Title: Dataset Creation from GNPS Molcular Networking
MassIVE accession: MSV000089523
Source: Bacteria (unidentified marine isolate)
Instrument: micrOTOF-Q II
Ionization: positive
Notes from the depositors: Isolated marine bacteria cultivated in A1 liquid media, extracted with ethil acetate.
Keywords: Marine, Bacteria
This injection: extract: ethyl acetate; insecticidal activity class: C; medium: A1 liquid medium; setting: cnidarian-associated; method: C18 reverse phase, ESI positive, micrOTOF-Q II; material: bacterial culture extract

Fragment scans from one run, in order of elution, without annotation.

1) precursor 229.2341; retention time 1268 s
strong (>30%): 111.0804 107.0854 130.1588 153.1289 113.0601 105.0680 129.0539 139.0762 91.0503
medium (5-30%): 135.1149 125.0611 97.0592 167.1446 109.0728 93.0670 123.0803 101.0681 95.0781 121.0974 103.0519 108.0837 131.1609 106.0694 112.0840
weak (<5%): 119.0851 127.0747 154.1328 99.0645

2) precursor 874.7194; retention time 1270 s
strong (>30%): 367.2976 386.3101 368.2988 439.3623 366.3240 859.6901 438.3596 858.6895 385.3231 365.3253 440.3471 443.3100 384.3340 454.3924 369.3051
medium (5-30%): 455.3887 349.2953 860.7160 383.3311 841.6703 456.3930 351.2926 403.3250 421.3266 840.6779 350.2892 387.3072 404.3141

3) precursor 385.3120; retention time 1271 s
strong (>30%): 367.3024 365.3206 366.3224 349.2883
medium (5-30%): 368.3023 383.3297 295.2405 119.0818 331.2115 105.0721 350.2951 283.2411 95.0800 279.2002 109.0963 117.0679 132.0826 369.2872 279.6908 91.0539 131.0825 273.1875 357.2264 347.2441
weak (<5%): 281.2031 363.2470 338.2096 301.1517

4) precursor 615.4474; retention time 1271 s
strong (>30%): 345.2326 615.4434 315.1845 330.2066 271.2210
medium (5-30%): 346.2358 331.2121 316.1864 347.2560
weak (<5%): 130.1575 406.2303 613.3558

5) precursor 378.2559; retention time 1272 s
strong (>30%): 378.2594
medium (5-30%): 333.1947 371.2438 359.2468 372.2517 376.2995 355.2129 105.0656 344.2497
weak (<5%): 303.1548 319.1798 265.1951 331.2196 356.2180 118.0639 353.1799 334.1917 106.0676 347.2409 132.0552 331.1246 362.2119 320.1798 361.2273 301.1652 288.1254 332.1913 346.1996

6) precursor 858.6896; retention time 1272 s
strong (>30%): 438.3555 439.3591 368.3037 385.3131 367.2975 443.3078 843.6377
medium (5-30%): 842.6624 386.3173 349.2817 440.3571 404.3239 403.3139 350.2855 422.3257 844.6605 468.3666 806.6376 423.3417 387.3046 388.3062 395.2903 842.8735 421.3311 519.1387 841.6254 825.6269 454.3885

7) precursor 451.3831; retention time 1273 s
strong (>30%): 271.2188 365.3196
medium (5-30%): 383.3312 272.2182 130.1564 401.3466 331.2156
weak (<5%): 273.2039 107.0792

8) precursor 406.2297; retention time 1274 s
strong (>30%): 406.2321
medium (5-30%): 324.1527 294.1031 309.1300 368.2921 404.3284 325.1537
weak (<5%): 308.1253 295.1085 347.2487 310.1322 293.0955 371.2601 105.0638 326.1645 387.2519 369.2326 251.0664 386.3039 266.0810 329.2450 367.3049 404.0473 275.1420 319.2200 262.1002 293.2286 112.0768

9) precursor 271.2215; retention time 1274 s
strong (>30%): 117.0578 115.0530 130.0653 158.0979 145.0812 144.0784 105.0673 118.0684 128.0622 141.0679 265.1701 143.0705 103.0488 106.0677 214.1637 107.1038 132.0836 129.0684
medium (5-30%): 133.0859 123.0733 93.0572 198.1269 153.0656 131.0786 112.0805 146.0878 154.0690 130.1702

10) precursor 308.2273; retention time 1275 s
strong (>30%): 271.2199 118.0629 132.0808
medium (5-30%): 117.0564 130.1574 272.2218 158.0920 91.0487 130.0647 157.0871 115.0534 105.0654 272.7009 174.1275 98.0937 294.1134 144.0857 96.0402 106.0605 111.0811 116.0501 293.1519 131.1591 131.0774 133.0832 275.1583 107.0865
weak (<5%): 299.1375

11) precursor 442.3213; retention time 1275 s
strong (>30%): 107.0851 111.0809
medium (5-30%): 129.0517 97.0630 91.0493 105.0704 113.0590 153.1255 101.0944 93.0668 213.1444 108.0887 109.0962 387.2843 112.0836 95.0856 369.2984 135.1227 119.0935 134.0924 139.1103 110.0936
weak (<5%): 118.0635 125.1037 154.1295 350.2817 271.2144 131.0653

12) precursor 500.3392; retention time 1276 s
strong (>30%): 500.3363 108.0437
medium (5-30%): 126.0545 482.3235 483.3384 464.3213
weak (<5%): 498.3598 109.0513 149.0786 127.0578 286.1356

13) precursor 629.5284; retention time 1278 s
strong (>30%): 130.1573 255.2437 335.2134 333.1842
medium (5-30%): 401.2542 347.2331 174.1336 455.2913 417.2510 326.0899 331.1913 325.1226 315.1903 454.1736 328.2042 449.1908 360.2295 329.1974 292.1294 349.1306 471.2029 504.2971 627.3674 419.1305 328.3024 571.3431 415.2457 111.0492

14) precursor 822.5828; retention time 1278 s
strong (>30%): 822.5720 452.3366
medium (5-30%): 297.7235 476.1925 355.2462 523.3193 437.2539 347.2690 434.1965 453.3274 522.4332 371.2435 373.2510 440.1045 319.1841 486.3211 599.3022 789.4984 281.1598 532.3684 303.1159 110.0757 357.0930 390.2226 399.1643 305.1628 401.3280 499.3029

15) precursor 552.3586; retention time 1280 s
strong (>30%): 347.2437
medium (5-30%): 174.1329 118.0612 331.2067 106.0663 374.2278 535.3331 534.3450 339.2500 132.0815 333.1999 144.0707 130.0716 550.3528 277.1271 335.2108 386.2499 361.2137 455.3136 330.1369 537.2963 303.2085 299.2466 346.1459 307.2124 371.2530 119.0863 397.0454

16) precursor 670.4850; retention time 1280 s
strong (>30%): 670.4835
medium (5-30%): 541.3326 130.1581 404.3060 542.3440
weak (<5%): 111.0384 292.1684 132.0799 668.2867 405.2892 360.1698 311.2534 387.2845 497.3658 543.2432 668.3712 541.5081 455.3067 498.3573 174.1302 277.1671 409.2372 371.2214 375.2548 303.1472 313.1827 280.1071 652.3686

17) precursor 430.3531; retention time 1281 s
strong (>30%): 309.2754 428.3715 394.3354 366.3303 310.2844 430.3535 132.0985
medium (5-30%): 395.3269 105.0675 256.1779 413.2151 412.3295 411.3114 351.1945 347.2470 355.2716 348.3007 95.0816 107.0886 315.1727 259.1633 158.1019 280.0779 367.1685 286.1526 283.2187 299.6898 251.1525

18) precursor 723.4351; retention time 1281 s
strong (>30%): 579.3279 721.3893 537.4963 394.2974 720.2552
medium (5-30%): 349.2144 355.2200 455.3009 580.3289 374.2215 556.3668 333.2051 478.3022 542.3275 130.0527 347.2386 544.3143 258.0800 272.1448 391.1932 425.2224 429.2565 293.1978 303.1425 559.3445 707.4442 126.0927 411.2767

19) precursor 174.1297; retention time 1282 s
strong (>30%): 130.0580 119.0776 91.0565 103.0550 143.0837 93.0535 126.0365 132.1154
medium (5-30%): 111.0798 117.0731 107.1230 118.0555 114.9552

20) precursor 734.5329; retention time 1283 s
strong (>30%): 734.5230 717.4986
medium (5-30%): 732.4935 718.4977 731.4749 371.2335 387.2722 401.2534 544.3649 403.2733 372.2415
weak (<5%): 732.2432 386.2619 388.2678 702.4084 519.1698 348.2489 408.1867 559.3956 309.1978 425.2050 335.1220 347.2707 449.2192 331.1931 394.2942 357.2273 600.3846

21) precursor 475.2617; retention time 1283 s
strong (>30%): 475.2596 302.1378
medium (5-30%): 331.2137 373.2237 303.1431 315.1826 330.2163
weak (<5%): 332.2196 473.2677 300.1567 457.2425 459.2355 422.3416 105.0614 301.1711 371.2016 439.2545 292.1026 458.3708 142.0683 286.1178 374.2365 142.1590 339.2453 423.3625 431.2721 440.3515 101.0173

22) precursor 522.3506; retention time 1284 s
strong (>30%): 359.2472 174.1315 132.0783 360.2504 520.1814 329.2045 349.2193
medium (5-30%): 339.2679 118.0665 347.2240 492.3346 331.2016 270.0698 288.0966 487.2466 158.0939 330.1998 117.0544 348.2372 520.3285 519.3268 375.1467 105.0582 321.2471 299.1127 466.2089 106.0681 344.2245

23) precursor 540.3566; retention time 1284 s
strong (>30%): 487.3013 339.2678 504.3473
medium (5-30%): 505.3473 357.2747 488.3030 467.3141 485.3174 340.2616 321.2678 292.0566 121.0991 120.0774 131.0329 134.0916 538.3061 371.2241 133.1064 105.0662 506.3634 416.2523 525.2943 347.2310 512.8495
weak (<5%): 341.2193 130.0592 329.2045 111.0757

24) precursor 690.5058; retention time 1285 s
strong (>30%): 690.4996 673.4692
medium (5-30%): 674.5024 361.2218 133.0837
weak (<5%): 687.4543 347.2451 658.3847 353.1951 675.5084 468.2008 106.0676 371.2418 265.1454 403.2805 396.0411 331.1833 348.2484 415.2789 419.2217 396.1902 374.2510 687.5909 362.2181 688.3819 339.0865 315.0456 315.1973

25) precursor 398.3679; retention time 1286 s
strong (>30%): 309.2788
medium (5-30%): 310.2802 396.3603 347.2418 381.3149 132.0860
weak (<5%): 361.2772 311.2880 306.1942 371.2388 365.2726 336.2683 91.0513 366.1544 108.0728 363.2994 98.0974 379.2951 263.1825 296.2863

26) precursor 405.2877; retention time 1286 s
strong (>30%): 403.2565 105.0657 317.1689 360.2486 388.2482 271.1282 341.2049 308.1480 333.1895 104.0522 332.1225 119.0524 309.1385 369.2443 319.1893 209.0905 270.0729 334.6795 301.1611 390.2903 335.2343 261.1475 291.2162 153.1377 118.0646 280.2083 111.0684 288.1050

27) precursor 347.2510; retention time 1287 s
strong (>30%): 331.2222 332.2181 345.2355 106.0687 132.0792 313.2479 118.0650 315.0397 333.2047 335.0584 259.1517 279.1892 288.0596 116.0463 277.0865 314.2536 301.1532 317.2173 101.0507 117.0709 125.0062 145.0656 130.0860 142.0781 265.2096 95.0809 98.9771
medium (5-30%): 318.2279

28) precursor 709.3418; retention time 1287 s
strong (>30%): 709.3376 542.3474 528.3344
medium (5-30%): 543.3610 371.2466 529.3431 544.3528 372.2470 707.4361
weak (<5%): 565.5366 315.1921 527.3333 523.4707 526.3257 706.3411 361.2139 405.1784 271.2196 317.2045 486.2967 365.2159 391.1802 134.0908 359.2408 530.3383 316.2023 553.2440 348.2552

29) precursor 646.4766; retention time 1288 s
strong (>30%): 646.4752 629.4464
medium (5-30%): 630.4574 353.2135 631.4742 644.3479 503.3050 460.3251 541.3748 397.2496 473.2684 348.1439
weak (<5%): 475.3237 430.3413 433.2296 504.3140 441.2597 332.2280 643.2907 296.1586 349.0776 529.3453 303.1061 435.3265 267.1012 324.1541 599.4359 267.1859

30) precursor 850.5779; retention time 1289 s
strong (>30%): 347.2473 348.2496
medium (5-30%): 678.4547 349.2546 545.3904 371.2456 504.3289 677.4484 274.0952 475.2461 546.3635
weak (<5%): 457.1661 372.2611 621.8864 679.4453 502.3182 420.1646 544.3612 505.3327 329.1796 334.2039 356.0175 374.1881 419.2216 434.1583 606.0643 498.2534 498.8573

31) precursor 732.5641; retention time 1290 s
strong (>30%): 715.5150 371.2447 291.2115 716.5201 730.5054 544.3495 372.2456 409.1605 677.3831 560.3553
medium (5-30%): 549.3668 503.3004 717.5177 499.8152 330.1642 545.3760 729.3693 174.1323 389.2167 361.2037 507.1002 730.2925 359.2450 117.0887 319.1595 373.2369 411.3019 713.4488

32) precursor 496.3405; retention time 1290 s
strong (>30%): 494.3293 466.3456 124.9980 372.2450 407.2045 132.0816 382.3618 124.1057 478.3093 441.2379 286.1210 462.3549 387.2824 282.1138 480.2552 388.2783 108.0455 272.0719 289.1812 197.1020 273.1822 349.2234 327.3064 364.1892 128.1077 144.0738 308.1413 462.9883

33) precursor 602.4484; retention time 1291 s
strong (>30%): 585.4166 602.4415
medium (5-30%): 586.4295 360.2449 587.3805 133.0849 600.3270 101.0538 361.2339 599.3154 586.3002 415.2532 459.2744 293.2041 315.1981 371.2369 283.1639 330.2023 309.1892
weak (<5%): 556.2327 545.3190 383.1466 339.2399 355.2603 319.0044 357.1483 377.1622 547.3546

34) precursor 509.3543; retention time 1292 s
strong (>30%): 509.3509 105.0692
medium (5-30%): 345.1960
weak (<5%): 357.2749 106.0683 507.2619 427.2915 103.0570 358.2922 491.2574 174.1339 469.3647 367.1485 492.2664

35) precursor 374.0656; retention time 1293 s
strong (>30%): 374.0619 342.0351 356.1237 119.0591 354.2956
medium (5-30%): 343.0331 137.0713 308.2926 355.2572 344.0358 372.3528 359.2279 314.1186 341.1102 357.1383 356.2728 371.1665 315.1697 132.0945 122.0061 109.0128 93.0513 109.0957 357.2571 247.1618 301.1270 265.0621 343.2306

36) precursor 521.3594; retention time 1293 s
strong (>30%): 519.3279 270.0781 357.2007 288.0913 518.3089 105.0715 330.1345 356.1966
medium (5-30%): 476.2940 504.2603 119.0938 289.0855 318.1606 415.2447 377.2177 358.2125 467.2529 439.2356 399.2199 461.7039 158.0837 315.1988 106.0655 309.0624 404.1320 503.3231 359.2615 297.1507

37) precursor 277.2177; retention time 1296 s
strong (>30%): 105.0640 109.0602 102.0451 95.0464 260.9861 117.0571 174.1256 103.0475 121.0878 123.1142 154.0695 108.0837 119.0912 249.2232 129.0488 115.0482 177.1667
medium (5-30%): 193.1724 241.1947 249.1552 265.0959 130.0790 259.1771 171.1294

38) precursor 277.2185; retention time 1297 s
strong (>30%): 107.0832 277.2214 109.0609 123.0768 117.0613 249.2228 95.0825 115.0494 94.0650 132.0822 118.0616 131.0447 249.1203
medium (5-30%): 170.1001 209.2532 130.1538 91.0457 134.1030 105.0620 143.1058 250.2168 125.0918 275.1422 99.0188 147.1196 259.2068 98.0905 97.0616

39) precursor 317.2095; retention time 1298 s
strong (>30%): 317.2090
weak (<5%): 315.1818 265.1912 279.2305 105.0704 282.1079 302.1629 289.1295 134.1080 130.1556 272.7087 128.0658 106.0723 108.0775 133.0957 137.1381 103.0542 157.0921 118.0625 124.0662 121.1439 149.0689 262.1780 278.8993 145.0895 284.0833 286.1292 272.1920

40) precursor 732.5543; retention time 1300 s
strong (>30%): 732.5500
medium (5-30%): 715.5233 349.2596 716.5167 291.2148 436.3017 407.2996 465.3493 117.0913 350.2641
weak (<5%): 441.2008 437.2948 730.5168 438.3008 371.2423 483.3609 442.1846 421.3332 730.3198 440.2942 347.2531 317.2037 367.2689 97.0643 292.2132 351.2570 729.4291 357.2784

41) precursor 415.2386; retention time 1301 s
strong (>30%): 415.2368 382.2043 119.0829
medium (5-30%): 397.2296 283.2586 91.0508 383.2071 350.3078 413.2875 385.1925 109.0636 157.0851
weak (<5%): 338.1826 381.2092 333.1843 329.1893 128.0597 308.1001 354.2063 396.2869 302.1127 279.2253 353.1982 370.1625 96.0381 368.1844 118.0730 315.1695

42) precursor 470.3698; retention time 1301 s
strong (>30%): 453.3374 327.1964 313.2733
medium (5-30%): 133.0784 468.2895 299.2605 295.1421 275.1531 145.0813 294.1697 352.2578 107.0793 119.0804 325.2703 267.1503 315.2607 340.1958 454.3462 415.2725 317.2099 412.2487 291.2176 273.1419 283.1801 124.0695 364.0489 281.0892 428.2276

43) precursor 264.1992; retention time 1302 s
strong (>30%): 264.1960 107.0478
medium (5-30%): 130.1650 118.0674 91.0541 135.0424 144.0759
weak (<5%): 94.0602 117.0551 98.0925 134.9545 261.1591 108.0446 130.0618 105.0724 115.0675 122.0527 262.1375 132.0746 104.0158

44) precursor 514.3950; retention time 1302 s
strong (>30%): 497.3785 371.2227 512.2209
medium (5-30%): 417.1843 316.1572 387.2735 470.2229 356.2248 314.0997 317.1956 341.1056 334.1740 497.1947 133.0989 348.2530 121.0647 347.2445 499.2752 466.3293 445.2622 256.0265 467.3419 471.1908 305.1239 310.1270 476.2235 441.2661 402.6970

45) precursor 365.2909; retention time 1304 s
strong (>30%): 279.1901 307.1703 363.2415 109.0701 331.2317 106.0690 345.2338
medium (5-30%): 358.2309 272.1584 330.2416 294.1033 347.2467 280.1782 288.6888 295.2544 134.1007 342.7292 279.0695 285.1264 107.0734 111.0722 337.3185 343.2091 105.0721 275.1617 363.0574 94.0578 359.2582

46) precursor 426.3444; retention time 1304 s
strong (>30%): 409.3104 347.2458 283.1716 132.0844 118.0635
medium (5-30%): 348.2526 410.3288 117.0898 133.0826 107.0802 371.2378 355.2738 106.0655 387.2676 411.2607 354.2424 424.3228 366.2957 369.2373 284.1804 130.0729 238.0809 119.0708 365.2791 356.2559 357.2649 89.0562 318.1741

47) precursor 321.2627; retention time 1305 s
strong (>30%): 303.2277 319.1813 132.0756 118.0601 134.1002 121.0666 261.1792 174.1286
medium (5-30%): 110.0562 112.0390 144.0708 105.0635 271.1318 258.1283 273.1195 277.2192 276.2488 312.2056 94.0617 95.0794 283.1732 305.1714 310.2626 93.0654 91.0467 135.1226 263.1629 288.1998

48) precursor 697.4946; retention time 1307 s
strong (>30%): 267.2636 575.4006 354.1768 695.3943 338.0903 299.2538 371.2383 509.2935 387.2575 397.2409 333.2302 303.1052 492.2998 503.3467 291.1893 132.0804 95.0790 331.1873 272.1453 277.1875 358.3748 315.3444 343.1842 458.2781 576.4249 365.1725 520.3130 361.2198

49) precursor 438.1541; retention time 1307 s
strong (>30%): 438.1560
medium (5-30%): 436.3030
weak (<5%): 105.0646 331.2143 387.2503 371.2407 122.0147 345.2256 119.9900 332.2283 98.0551 132.0782 309.2535 265.1400 88.0150 339.1521 388.2652 354.1986 420.2539 333.1958 347.2615 269.1406 405.2644 323.2360 361.2145 399.2005 252.1794 319.2161

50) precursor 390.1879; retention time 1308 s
strong (>30%): 390.1881
medium (5-30%): 284.1055 371.2433 374.1543 285.1085
weak (<5%): 105.0647 388.2920 271.1086 358.2329 356.2100 387.2760 270.0946 118.0604 328.2692 134.0942 316.0953 280.1801 298.1142 301.2036 273.1710 361.2063 297.1039 372.7358 111.0356 375.1807 286.1036 287.1602 149.0154

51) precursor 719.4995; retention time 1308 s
strong (>30%): 533.3689 717.4867 544.3641 372.2518 716.5115 387.2642 371.2558 388.2669 534.3373 716.3834 459.3295 377.2098 508.2292 355.1682
medium (5-30%): 346.2269 402.2535 637.5085 396.3257 705.4326 361.2002 507.2648 335.1018 546.3376 453.1092 546.8253 556.3928 556.5552 413.2704
